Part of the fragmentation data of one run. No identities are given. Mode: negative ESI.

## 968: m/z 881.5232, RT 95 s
881.522:100 836.500:8 807.596:8 807.564:8 778.575:8 745.529:15 375.005:8 178.993:8 121.940:8 119.947:8

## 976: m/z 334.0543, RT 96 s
176.933:25 172.002:25 168.063:25 166.090:50 134.042:25 115.043:50 80.963:25 78.919:25 75.011:25 74.009:100 71.991:25 61.989:50

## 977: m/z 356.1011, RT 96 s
134.049:100 59.013:10

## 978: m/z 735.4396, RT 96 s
735.451:6 661.498:6 657.497:12 657.461:30 356.038:9 296.080:6 134.049:100 107.034:6

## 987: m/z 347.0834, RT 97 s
319.075:15 265.144:15 255.235:31 146.964:15 129.053:31 115.040:15 112.010:8 111.020:8 107.037:23 96.960:15 92.929:23 92.030:8 92.025:15 80.963:8 65.018:8 61.988:100 59.017:15 59.009:23

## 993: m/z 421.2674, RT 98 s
421.266:68 377.310:17 375.035:51 283.262:34 253.252:34 253.212:17 242.178:17 172.020:17 167.013:100 148.029:17 115.037:51 110.987:51 99.929:17 78.958:34 61.989:34 59.012:17

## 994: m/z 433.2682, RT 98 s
433.267:52 421.272:15 401.241:10 376.029:20 375.024:100 265.254:35 167.015:47 154.948:10 150.063:10 134.981:5 134.049:20 129.053:10 115.037:5 110.985:26 104.971:5 78.960:26 61.988:5 59.017:10

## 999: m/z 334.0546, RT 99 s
193.054:30 168.070:20 166.105:30 148.044:20 134.049:39 115.041:39 111.017:10 97.022:10 80.965:10 79.955:10 75.012:20 75.005:30 74.006:100 72.990:10 71.990:10 61.994:30 61.984:20 45.002:10

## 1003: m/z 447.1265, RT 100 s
385.099:21 287.133:40 255.112:14 244.110:14 187.055:14 174.039:14 169.095:53 157.078:14 150.056:14 149.065:14 148.039:14 134.049:100 115.038:14 114.044:21 96.961:14 80.917:21 61.990:21 59.012:14

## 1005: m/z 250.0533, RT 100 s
235.134:31 235.114:31 178.056:47 168.063:47 166.049:31 150.053:79 138.056:31 132.002:16 130.942:16 122.063:79 117.987:16 116.988:16 112.022:16 108.047:16 93.036:31 80.917:100 65.995:16 61.988:31

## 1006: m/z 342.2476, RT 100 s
250.142:75 241.081:50 177.047:25 172.057:25 154.083:25 150.056:50 147.086:25 146.083:50 139.984:25 134.049:100 92.927:25 87.060:25 83.051:25 74.026:75 61.990:100 59.010:25 44.998:50 42.001:25

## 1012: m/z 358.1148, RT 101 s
284.083:8 280.257:8 256.093:6 255.087:6 242.084:8 241.079:6 135.048:8 134.044:100 61.991:8 59.015:10

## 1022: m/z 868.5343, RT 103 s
868.537:22 818.554:17 816.553:11 795.570:11 794.568:100 723.481:6 718.538:6 716.506:6 695.442:6 305.241:6 304.233:6 281.253:6 242.171:6 225.150:28 181.158:17 168.066:6 111.014:11 61.988:11

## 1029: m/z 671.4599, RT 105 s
671.452:100 435.267:15 435.241:15 417.233:15 391.214:15 389.216:15 389.199:23 281.244:23 255.240:15 255.224:15 253.217:62 227.204:8 171.102:8 165.053:8 152.991:8 78.957:8 61.988:8 59.012:8

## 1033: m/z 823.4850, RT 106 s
823.490:62 773.569:53 772.569:16 771.558:100 770.567:12 750.545:47 749.567:16 749.540:27 749.506:26 746.531:12 741.491:12 687.542:38 417.235:12 282.251:12 281.239:8 119.952:8 119.944:8 61.988:82

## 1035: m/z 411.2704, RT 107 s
377.286:14 376.029:15 375.032:100 365.284:4 354.052:23 353.048:75 333.286:25 329.230:4 271.075:6 244.095:4 212.071:10 129.055:6 115.041:37 113.035:12 98.027:11 74.025:7 61.988:6

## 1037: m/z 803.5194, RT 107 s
803.512:32 753.550:9 744.551:6 744.528:8 743.516:6 730.569:44 729.552:100 728.565:8 728.543:11 721.505:6 721.471:8 659.494:6 328.239:6 327.219:5 281.242:8 267.230:5 129.055:6 59.013:5

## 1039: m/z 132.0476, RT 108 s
132.044:100 99.924:100 63.943:100 57.975:100 41.998:100 41.001:100

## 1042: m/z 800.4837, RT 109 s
800.483:97 750.548:39 727.534:10 726.534:100 718.493:10 716.513:10 698.465:10 520.209:10 502.257:10 464.318:10 355.261:10 327.221:19 303.223:10 281.237:19 279.226:10 253.214:10 111.023:10 96.960:10

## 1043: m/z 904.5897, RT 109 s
830.598:66 801.569:66 800.559:66 800.539:100 800.511:66 800.476:66 790.453:34 768.536:34 750.533:34 746.504:34 726.537:100 281.244:34 279.233:34 172.989:34 148.037:34 143.989:34 121.027:34 119.950:66

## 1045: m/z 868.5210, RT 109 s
868.524:37 818.570:11 818.529:8 818.501:5 816.545:8 806.586:5 795.601:6 795.569:8 794.567:100 786.504:6 723.484:5 303.223:5 281.244:6 111.019:5 61.988:6

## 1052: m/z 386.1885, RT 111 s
308.268:66 267.164:66 264.152:66 255.175:66 255.118:66 242.167:100 175.073:66 158.063:66 157.073:66 141.021:66 121.031:100 111.062:34 111.051:34 89.024:66 77.041:66 74.021:34 61.990:66 59.011:66

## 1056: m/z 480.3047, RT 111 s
323.735:25 283.269:50 257.088:25 255.246:25 255.235:100 227.202:25 129.051:25

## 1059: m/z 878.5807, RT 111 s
859.537:26 859.483:26 858.610:26 858.569:39 858.536:52 858.495:26 858.483:26 804.584:100 804.568:52 784.597:26 766.523:13 742.555:39 742.520:39 327.226:26 146.965:39 121.027:26 119.942:13 92.928:13

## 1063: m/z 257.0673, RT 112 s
257.063:21 214.064:60 210.070:21 192.979:21 138.937:40 124.033:21 121.024:21 115.035:21 99.921:21 96.959:21 94.979:21 87.007:21 83.051:79 81.032:21 79.958:21 77.037:40 59.012:21 41.998:100

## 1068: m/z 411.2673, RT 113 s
377.277:21 375.024:100 354.052:12 353.045:85 333.286:34 329.227:12 288.114:8 276.268:8 244.092:21 244.084:8 242.182:8 212.065:45 129.058:8 115.044:8 115.038:8 113.038:8 98.028:12 61.987:8

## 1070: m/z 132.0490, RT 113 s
60.980:100 59.993:100

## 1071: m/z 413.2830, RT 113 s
379.303:60 376.050:40 375.021:60 367.298:40 354.047:40 353.064:60 353.037:40 335.305:100 244.090:40 213.071:40 174.057:40 113.037:40 111.056:20 98.024:40 61.995:60 61.988:40 59.019:40 59.010:20

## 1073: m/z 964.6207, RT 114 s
964.628:100 883.584:20 883.513:20 849.535:20 848.503:20 770.551:40 699.487:20 581.266:20 580.359:20 506.333:20 506.314:20 506.299:20 281.244:40 203.033:20 180.015:40 179.033:40 146.965:20

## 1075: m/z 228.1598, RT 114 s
148.033:80 146.023:12 118.026:6 99.011:6 98.030:6 96.961:6 96.956:6 96.012:6 94.035:6 79.957:100 76.951:12 75.944:6 69.009:30 66.037:6 61.995:6 61.989:24 59.011:6 41.995:6

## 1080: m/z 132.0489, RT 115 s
101.938:34 101.925:34 75.012:34 63.941:34 59.015:100

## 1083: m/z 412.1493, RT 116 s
378.291:8 376.034:20 375.040:15 354.062:8 334.299:14 288.119:8 256.093:8 244.090:44 212.071:100 169.062:16 165.054:5 115.052:10 115.037:10 113.035:52 98.027:32 61.988:8 59.015:6 41.998:5

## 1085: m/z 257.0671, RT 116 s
214.060:100 178.986:21 171.048:21 127.110:21 121.033:40 116.925:21 113.029:21 89.025:21 88.001:21 83.054:40 81.031:40 79.954:21 77.045:40 71.017:21 65.997:21 61.984:21 59.012:40 42.000:79

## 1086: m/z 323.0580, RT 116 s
265.150:40 241.212:40 227.199:40 224.069:40 165.049:40 147.038:21 146.970:21 125.063:21 124.003:40 121.942:21 121.022:21 119.944:21 107.045:21 96.963:21 96.954:40 91.052:21 61.989:79 59.015:100

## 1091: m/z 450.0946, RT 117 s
409.266:33 409.254:25 287.137:100 282.251:42 259.031:25 255.105:25 243.013:33 199.010:17 174.057:33 169.099:72 158.027:17 158.020:17 149.058:17 132.013:17 117.967:17 117.956:17 110.986:17 61.989:73

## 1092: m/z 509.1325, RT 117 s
393.312:25 353.042:25 287.156:25 287.135:61 283.262:25 282.251:25 281.246:100 258.049:12 255.107:25 192.045:12 174.048:12 171.091:12 169.093:37 158.027:12 152.996:25 149.063:12 119.945:12 114.037:12

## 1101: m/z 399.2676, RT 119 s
365.289:75 365.262:25 357.112:25 353.283:25 327.045:25 321.280:100 264.284:25 264.266:25 253.127:25 252.267:25 194.946:25 165.050:25 121.031:25 111.058:50 74.020:25 61.988:25 59.013:50

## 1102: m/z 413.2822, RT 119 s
379.302:60 367.290:40 335.305:100 278.292:20 278.273:20 266.287:20 256.084:20 245.092:20 212.063:20 174.044:20 168.061:20 121.027:40 111.057:40 109.039:20 98.027:60 74.021:20 61.995:20 59.019:60

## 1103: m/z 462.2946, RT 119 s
462.292:100 408.064:25 335.305:50 287.130:25 281.244:25 269.248:25 265.260:25 265.242:25 196.036:75 174.057:25 168.039:25 165.054:100 78.958:50 61.988:25

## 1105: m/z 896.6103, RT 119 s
896.616:100 822.578:20 822.530:20 815.436:20 812.582:60 812.550:40 812.510:40 780.509:20 746.576:20 730.538:20 723.499:60 716.516:20 281.246:20 165.056:100 137.914:20 111.014:20 110.897:20 61.988:40

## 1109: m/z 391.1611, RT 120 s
347.310:33 347.161:67 309.173:33 292.173:67 255.226:67 192.055:100 165.056:33 152.993:33 74.006:33

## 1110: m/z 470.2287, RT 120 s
426.116:50 351.268:100 339.263:50 307.257:50 255.230:50 192.045:50 79.957:50 61.988:100

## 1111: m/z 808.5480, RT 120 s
808.558:69 808.542:100 790.516:34 758.584:34 758.557:69 756.607:34 756.580:34 756.557:52 734.562:34 733.526:17 726.552:17 726.529:34 721.471:17 687.508:17 480.267:17 305.248:17 281.246:17 61.988:34

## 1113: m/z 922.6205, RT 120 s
881.592:10 881.575:10 881.500:10 880.599:25 880.574:15 880.474:10 770.542:5 758.557:5 745.540:5 744.551:100 743.539:5 728.508:5 721.184:5 192.034:5 165.052:15 163.033:5 162.943:10 141.017:10

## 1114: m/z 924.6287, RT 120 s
924.631:100 922.594:15 922.555:15 922.495:15 880.591:30 850.587:15 745.544:15 744.516:15 730.493:15 685.509:15 180.010:15 179.032:45 166.061:15 165.058:87 147.050:30 141.015:30 121.942:15 119.948:15

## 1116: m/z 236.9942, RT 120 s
193.128:16 158.954:16 117.016:16 89.021:16 86.999:16 79.953:16 75.013:65 71.014:49 61.992:16 59.022:16 59.018:100 59.010:16 44.995:33

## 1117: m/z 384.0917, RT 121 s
340.284:33 322.278:33 216.076:100 165.050:33 74.022:33 59.016:67

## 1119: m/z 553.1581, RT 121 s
553.154:50 365.125:50 351.270:100 328.233:50 321.242:25 307.274:100 302.082:25 287.142:100 286.254:25 283.257:25 283.236:25 250.251:25 238.257:25 171.105:25 169.095:25 165.050:75 152.995:25 61.988:25

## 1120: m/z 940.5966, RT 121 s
824.522:60 804.583:40 754.545:20 746.584:20 746.546:20 745.544:20 744.535:20 419.220:20 209.002:20 181.040:20 181.020:20 180.984:20 180.038:60 180.013:100 179.036:20 132.044:40 119.944:20 63.966:20

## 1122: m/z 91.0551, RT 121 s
59.012:100

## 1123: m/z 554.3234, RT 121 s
554.322:25 504.299:25 480.314:25 377.278:25 348.081:25 346.073:25 329.245:100 287.135:25 255.233:50 222.021:25 221.026:25 192.052:25 61.990:25

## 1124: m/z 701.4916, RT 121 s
619.426:15 466.334:15 437.269:15 329.232:7 283.246:7 282.253:73 281.246:40 256.228:7 255.235:22 254.221:22 253.216:100 241.216:22 228.200:7 227.195:15 152.990:7 146.967:7 78.963:15 61.987:7

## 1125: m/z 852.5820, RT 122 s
852.585:100 778.580:81 770.551:13 717.503:8 716.510:98 702.527:17 702.504:8 701.551:13 701.529:32 701.454:8 253.212:13 121.030:95 119.947:8 94.919:8 92.928:27 77.045:13 61.991:8 61.984:8

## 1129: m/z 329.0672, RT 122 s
286.017:100 182.127:100 181.128:100 96.013:100 61.988:100 41.008:100

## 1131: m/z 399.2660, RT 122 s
365.273:50 353.275:25 341.086:50 322.291:25 321.285:100 264.271:25 165.058:25 140.029:25 111.056:50 74.020:25 59.015:50

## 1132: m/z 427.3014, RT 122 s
394.300:25 393.299:25 390.986:25 381.309:25 353.265:50 349.325:100 321.328:25 321.295:50 321.275:25 255.114:25 252.260:25 123.060:25 111.056:25 61.991:100

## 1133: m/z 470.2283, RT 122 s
470.233:33 427.193:33 393.313:33 381.322:33 353.040:33 351.273:67 351.258:100 349.325:67 339.261:33 242.169:33 192.050:33 61.990:100

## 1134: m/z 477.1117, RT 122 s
419.250:25 417.227:25 351.255:50 288.057:25 284.264:25 192.044:100 129.055:25 121.028:25 120.969:25 78.956:25

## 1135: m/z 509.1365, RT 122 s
355.073:37 287.133:73 281.253:100 281.058:55 255.231:18 255.114:18 227.024:18 192.048:18 174.054:18 169.099:55 169.086:18 165.060:18 156.027:18 152.997:37 149.058:18 121.031:37 114.041:18 61.988:18

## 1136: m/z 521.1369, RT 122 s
521.136:67 509.282:67 485.260:33 380.086:33 376.040:33 328.228:33 289.100:33 289.086:33 287.135:67 281.244:100 192.050:67 165.054:33 74.006:33 61.987:67

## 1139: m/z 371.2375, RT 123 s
354.089:25 325.254:75 293.263:100 277.238:25 265.275:50 241.079:25 236.236:50 227.202:25 223.030:25 192.046:25 169.081:25 156.989:25 134.059:25 116.922:25 93.035:25 89.043:25 61.987:50 59.012:50

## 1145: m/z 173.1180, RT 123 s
143.060:25 136.941:100 136.929:50 108.029:25 79.961:50

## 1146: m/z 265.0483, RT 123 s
183.140:7 172.989:14 121.033:43 96.971:14 96.961:100 95.950:7 80.964:7 79.956:7 77.041:47 63.961:7 61.990:36 59.012:7

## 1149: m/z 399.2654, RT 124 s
365.284:22 353.283:5 353.278:11 353.267:11 341.081:5 322.284:5 321.285:100 293.287:5 264.271:11 255.226:5 253.141:11 121.028:22 111.057:11 74.019:5 59.012:5

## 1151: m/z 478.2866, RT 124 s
442.252:20 421.275:20 282.270:20 282.254:20 282.235:20 281.242:60 253.232:20 253.214:40 224.063:20 194.039:20 193.046:20 192.046:100 171.058:40 121.025:20 78.959:20 74.004:20 61.989:20 61.985:40

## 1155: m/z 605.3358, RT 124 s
605.333:100 532.343:50 531.316:26 461.248:26 408.235:26 377.234:26 351.255:50 327.221:26 287.140:26 281.244:26 255.224:26 241.212:26 203.027:26 152.997:26 115.037:26 61.987:26 59.011:26

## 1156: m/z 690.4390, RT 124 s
690.435:15 673.468:5 631.363:5 480.296:8 462.290:5 452.272:11 434.274:5 281.237:11 255.231:100 254.222:5 253.226:11 241.217:5 228.209:8 227.200:98 201.118:11 168.048:8

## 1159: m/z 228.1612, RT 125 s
211.131:25 210.154:25 148.041:25 148.029:100 134.015:25 96.956:50 79.949:25 76.955:25 74.005:50 69.010:50 61.993:50 41.999:50

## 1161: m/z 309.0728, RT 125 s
177.087:33 165.065:33 165.049:67 147.056:33 147.042:100 128.057:33 121.021:33 119.049:33 103.059:33 96.963:33 96.955:67 79.956:33 74.007:33 61.988:33

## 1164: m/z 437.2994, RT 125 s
405.262:23 353.046:74 351.255:23 339.259:23 307.275:100 307.255:34 250.249:23 238.251:23 236.100:11 196.033:11 174.059:11 167.006:11 135.042:11 111.059:23 110.985:45 78.961:45 61.991:11 59.014:11

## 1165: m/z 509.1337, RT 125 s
437.301:64 437.275:16 355.068:16 287.135:31 284.257:16 283.267:16 281.249:100 281.044:16 255.125:16 174.052:8 169.099:24 158.025:8 157.084:16 156.024:8 152.991:8 149.060:16 114.032:8 110.986:16

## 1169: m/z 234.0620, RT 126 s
197.912:50 191.042:100 164.056:50 148.039:50 122.029:50 95.013:50 65.017:100

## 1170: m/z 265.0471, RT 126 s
238.095:6 234.152:12 180.029:12 175.006:6 164.056:6 121.030:89 96.961:51 80.969:12 79.957:12 77.039:81 71.050:6 61.989:100

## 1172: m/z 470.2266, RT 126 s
470.226:100 388.149:50 351.260:100 307.277:50 243.174:50 121.025:100 91.056:50 61.989:100

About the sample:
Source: Homo sapiens
Mass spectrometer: ABI Sciex 6600 TripleTOF
Genotype: wild type
Material: Cultured cells
Strain: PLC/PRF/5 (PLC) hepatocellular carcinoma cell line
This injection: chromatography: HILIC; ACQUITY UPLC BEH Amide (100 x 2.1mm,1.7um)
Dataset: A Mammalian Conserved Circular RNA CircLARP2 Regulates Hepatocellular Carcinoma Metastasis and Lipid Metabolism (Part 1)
